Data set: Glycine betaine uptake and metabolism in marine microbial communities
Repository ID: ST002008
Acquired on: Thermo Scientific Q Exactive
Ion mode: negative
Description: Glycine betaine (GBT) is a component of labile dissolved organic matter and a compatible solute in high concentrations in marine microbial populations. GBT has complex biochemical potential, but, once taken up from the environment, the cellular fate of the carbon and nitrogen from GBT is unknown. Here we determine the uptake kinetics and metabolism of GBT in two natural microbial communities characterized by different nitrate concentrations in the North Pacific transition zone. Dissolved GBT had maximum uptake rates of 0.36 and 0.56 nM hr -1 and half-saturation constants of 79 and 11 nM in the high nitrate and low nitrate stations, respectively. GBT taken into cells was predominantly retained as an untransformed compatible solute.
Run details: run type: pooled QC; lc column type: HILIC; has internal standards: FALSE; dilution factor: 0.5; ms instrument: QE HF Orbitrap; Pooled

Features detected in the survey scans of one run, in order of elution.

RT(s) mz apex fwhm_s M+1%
613 346.8721 3.6e5 5 -
613 348.8697 1.7e5 58 -
613 112.9981 1.6e5 45 -
613 80.0105 1.4e5 39 -
613 117.9277 1.0e5 10 -
614 118.0400 4.5e5 6 -
614 102.0549 2.2e5 76 -
614 122.0347 2.2e5 7 -
614 141.0004 1.4e5 15 -
614 97.0396 1.3e5 7 -
614 210.0784 1.2e5 8 -
616 65.0133 4.6e5 7 -
616 107.0433 2.4e5 24 -
616 81.0446 1.9e5 25 -
617 240.9460 8.6e4 6 -
618 61.0270 2.8e5 33 -
619 63.9994 1.5e5 17 -
619 284.2679 1.2e5 7 -
619 304.9206 9.1e4 8 -
620 100.0392 9.1e4 8 -
621 138.0187 9.0e4 12 -
622 228.0031 1.8e5 5 -
622 236.9149 1.2e5 6 -
625 125.8989 1.7e5 55 -
625 256.2364 1.3e5 16 -
625 198.9557 7.1e4 5 -
626 337.9064 5.0e5 109 -
626 68.0130 3.8e5 6 -
626 124.0506 2.1e5 11 -
626 87.0188 1.1e5 7 -
626 157.0115 1.1e5 18 -
627 245.0431 5.5e5 13 -
627 60.9668 4.5e5 34 -
627 61.0167 2.3e5 8 -
628 181.0711 2.5e5 13 -
628 173.0817 1.7e5 13 -
629 61.0270 2.8e5 15 -
629 162.9593 1.0e5 10 -
631 171.0668 3.1e5 7 -
631 228.0020 1.5e5 4 -
631 198.0781 1.5e5 8 -
632 130.0400 4.4e5 13 -
632 105.0447 4.3e5 9 -
632 121.0507 4.1e5 6 -
632 131.0354 4.1e5 9 -
632 120.0556 4.0e5 6 -
632 159.0667 2.9e5 10 -
632 175.0617 2.2e5 5 -
632 189.0775 1.4e5 7 -
632 272.9245 1.3e5 33 -
632 198.9557 1.3e5 22 -
633 78.9176 1.2e5 13 -
634 133.9841 2.1e5 4 -
634 111.0553 1.7e5 10 -
634 87.0076 1.2e5 28 -
634 256.9467 9.2e4 8 -
635 138.0187 1.2e5 13 -
636 60.9567 3.1e5 35 -
637 61.0170 2.9e5 18 -
637 115.0390 1.1e5 27 -
638 99.0188 1.5e5 7 -
639 228.0060 1.9e5 11 -
640 61.0270 3.3e5 13 -
640 125.8989 1.3e5 30 -
641 80.0106 1.8e5 25 -
641 85.0283 1.4e5 27 -
643 95.9790 3.3e5 21 -
643 339.9045 3.0e5 20 -
643 96.9763 2.5e5 13 -
643 141.0006 8.1e4 10 -
644 228.0037 2.2e5 33 -
644 116.9334 1.7e5 23 -
645 154.9465 3.7e5 10 -
645 61.0269 2.9e5 58 -
645 107.0240 1.6e5 15 -
646 163.0618 3.6e5 7 -
646 194.9054 3.4e5 18 -
646 157.0510 2.7e5 9 -
646 175.0613 2.5e5 6 -
646 189.0772 2.3e5 9 -
646 147.0667 1.8e5 6 -
646 162.0665 1.5e5 7 -
646 79.9561 1.4e5 15 -
647 134.9596 1.8e5 10 -
648 126.0021 2.7e5 9 -
648 117.9276 1.1e5 17 -
649 171.1383 1.5e5 38 -
649 105.9348 1.3e5 16 -
650 125.0097 1.3e5 13 -
652 60.9567 2.6e5 18 -
654 74.0235 1.3e5 5 -
657 65.0133 4.4e5 7 -
657 130.0400 3.3e5 6 -
657 122.0349 2.4e5 6 -
657 111.0553 2.1e5 7 -
657 110.0348 1.8e5 7 -
657 138.0662 1.7e5 11 -
657 95.0239 1.6e5 11 -
658 199.1699 1.3e5 10 -
658 112.9844 1.1e5 5 -
660 198.9556 1.3e5 23 -
661 89.0232 1.2e5 6 -
662 118.0400 5.4e5 5 -
662 131.0353 4.5e5 6 -
662 120.0556 3.7e5 5 -
662 130.0401 3.4e5 6 -
662 186.0779 2.8e5 5 -
662 147.0667 2.1e5 6 -
662 175.0617 2.0e5 11 -
662 144.0557 1.8e5 7 -
662 61.0083 1.2e5 8 -
663 112.9981 1.5e5 10 -
664 348.8698 1.2e5 6 -
665 134.9597 1.1e5 10 -
667 96.9687 4.6e5 91 -
667 256.9467 1.6e5 57 -
667 60.9742 1.4e5 13 -
668 141.0004 9.7e4 9 -
669 60.9566 3.4e5 97 -
669 124.0505 1.0e5 6 -
669 283.6373 7.9e4 7 -
670 148.0507 2.9e5 7 -
670 114.0185 1.4e5 14 -
670 162.0664 1.2e5 6 -
670 338.8961 9.8e4 11 -
671 138.0662 1.3e5 6 -
671 348.8700 1.2e5 17 -
672 346.8725 1.5e5 13 -
673 61.0096 1.4e5 9 -
674 125.8990 1.7e5 17 -
674 222.9146 1.7e5 89 -
676 91.0581 3.4e5 11 -
676 222.9298 1.2e5 8 -
677 88.0392 1.5e5 16 -
678 227.9991 2.3e5 32 -
678 265.9104 1.2e5 20 -
678 122.9664 9.5e4 8 -
679 105.9348 1.2e5 28 -
679 266.9093 1.2e5 11 -
679 240.9463 1.1e5 8 -
679 146.0237 1.0e5 11 -
679 78.9176 9.0e4 8 -
680 65.0133 4.0e5 8 -
680 95.0240 1.9e5 21 -
680 112.9981 1.3e5 17 -
680 192.9719 1.3e5 23 -
681 80.9156 1.6e5 82 -
681 92.0494 1.4e5 64 -
681 92.0242 4.4e5 5 -
681 131.0353 4.2e5 5 -
681 121.0509 3.7e5 11 -
681 105.0447 3.7e5 5 -
681 159.0667 3.5e5 5 -
681 171.0668 3.4e5 17 -
681 82.0399 3.3e5 16 -
681 150.0664 3.1e5 5 -
681 157.0511 2.7e5 10 -
681 110.0348 2.5e5 7 -
681 122.0349 2.5e5 6 -
681 147.0667 2.1e5 6 -
681 189.0775 1.3e5 9 -
681 144.0558 1.2e5 10 -
682 163.0618 2.9e5 15 -
682 61.0168 2.8e5 23 -
682 175.0618 1.9e5 13 -
682 115.0390 1.4e5 35 -
682 177.0776 1.0e5 6 -
683 132.9833 4.9e5 43 -
684 101.0233 1.1e5 14 -
684 138.0187 8.0e4 6 -
685 214.9334 1.7e5 114 -
686 267.0725 4.8e5 10 -
686 138.0663 1.6e5 9 -
686 88.0028 1.0e5 11 -
686 85.0283 9.0e4 10 -
687 256.9111 1.4e5 7 -
688 122.9665 9.6e4 5 -
689 61.0274 3.3e5 9 -
690 60.9782 2.1e5 6 -
690 80.0105 1.3e5 47 -
691 135.9442 2.5e5 48 -
691 155.0585 2.0e5 17 -
691 171.1383 1.0e5 20 -
694 232.9240 1.6e5 9 -
694 256.9114 1.3e5 6 -
695 236.9146 8.9e4 8 -
698 318.0964 2.5e5 10 -
699 171.0057 3.0e5 10 -
699 145.0610 1.4e5 15 -
699 87.0076 1.3e5 44 -
700 138.0187 1.0e5 9 -
701 61.0026 4.5e5 9 -
702 100.0393 1.1e5 10 -
703 331.1151 1.7e5 8 -
703 203.9287 1.2e5 15 -
703 191.9753 1.1e5 24 -
703 137.9395 1.0e5 7 -
703 245.9138 9.3e4 11 -
704 118.0400 2.8e5 7 -
704 214.0803 2.0e5 64 -
